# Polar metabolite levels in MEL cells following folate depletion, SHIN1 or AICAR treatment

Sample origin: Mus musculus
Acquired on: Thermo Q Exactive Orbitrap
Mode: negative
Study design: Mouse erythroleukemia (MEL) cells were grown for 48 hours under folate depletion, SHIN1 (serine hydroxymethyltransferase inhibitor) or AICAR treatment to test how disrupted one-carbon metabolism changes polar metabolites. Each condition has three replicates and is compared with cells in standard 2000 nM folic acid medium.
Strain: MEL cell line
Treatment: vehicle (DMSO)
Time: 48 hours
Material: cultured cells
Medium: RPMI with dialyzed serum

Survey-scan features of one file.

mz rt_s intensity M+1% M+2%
309.009 184 9.5e5 8 -
287.040 184 8.4e5 13 -
273.025 184 8.3e5 13 -
404.052 184 3.7e5 - -
861.121 184 3.1e5 27 -
308.012 184 2.6e5 - -
379.051 184 2.5e5 - -
236.004 184 2.5e5 - -
142.051 184 2.5e5 - -
230.035 184 2.5e5 - -
189.051 184 2.1e5 - -
386.986 184 2.0e5 - -
515.051 184 2.0e5 - -
259.009 184 1.9e5 - -
241.012 184 1.8e5 - -
268.030 184 1.7e5 - -
197.006 184 1.5e5 - -
387.037 184 1.2e5 - -
437.074 184 1.2e5 - -
348.056 184 1.1e5 - -
860.125 184 1.0e5 - -
235.033 184 1.0e5 - -
72.009 184 1.0e5 - -
501.069 184 8.3e4 - -
373.089 184 7.0e4 - -
115.051 186 7.5e5 - -
311.052 186 6.1e5 12 -
396.078 186 3.5e5 - -
581.117 186 3.4e5 23 -
364.052 186 3.1e5 - -
153.000 186 3.0e5 - -
170.046 186 2.7e5 - -
195.041 186 1.9e5 - -
462.069 186 1.1e5 - -
511.100 186 1.0e5 - -
380.083 186 1.0e5 - -
208.985 186 9.0e4 - -
239.030 186 9.0e4 - -
580.120 186 8.6e4 - -
500.085 186 7.9e4 - -
235.046 186 7.2e4 - -
337.077 186 6.8e4 - -
369.057 187 2.2e5 - -
119.012 187 1.5e5 - -
218.066 187 1.5e5 - -
303.083 187 8.7e4 - -
125.900 187 7.8e4 - -
874.676 187 7.0e4 - -
197.993 189 5.8e5 - -
130.014 189 4.3e5 - -
397.062 189 2.4e5 - -
443.094 189 2.1e5 - -
368.091 189 2.0e5 34 -
473.072 189 1.8e5 - -
102.056 189 1.2e5 - -
243.014 189 9.9e4 - -
607.096 189 7.8e4 - -
199.072 190 9.2e5 12 -
377.053 190 7.8e5 14 -
161.045 190 3.7e5 - -
158.993 190 1.9e5 - -
378.104 190 1.5e5 - -
171.030 190 1.4e5 - -
497.084 190 1.2e5 - -
292.066 190 1.1e5 - -
404.100 190 8.5e4 - -
268.046 190 8.0e4 - -
272.060 190 8.0e4 - -
282.073 190 7.3e4 - -
159.041 192 3.0e5 - -
233.030 192 1.5e5 - -
127.015 192 1.0e5 - -
270.025 192 1.0e5 - -
110.024 193 6.6e5 - -
433.079 193 3.6e5 - -
100.004 193 3.0e5 - -
376.057 193 2.0e5 - -
104.035 193 1.7e5 - -
114.936 193 1.4e5 - -
577.104 193 1.0e5 57 -
116.051 193 1.0e5 - -
165.067 193 8.4e4 - -
176.056 194 7.4e5 9 -
364.088 194 6.0e5 - -
241.046 194 5.0e5 - -
170.009 194 4.8e5 - -
95.025 194 2.1e5 - -
288.072 194 2.0e5 - -
248.041 194 1.9e5 - -
271.009 194 1.4e5 - -
435.058 194 1.3e5 - -
401.053 194 1.2e5 - -
130.051 194 1.2e5 - -
375.057 194 1.0e5 - -
399.068 194 9.7e4 - -
114.056 194 8.5e4 - -
285.062 194 8.5e4 - -
105.936 194 8.3e4 - -
448.090 194 8.0e4 - -
362.090 194 6.8e4 - -
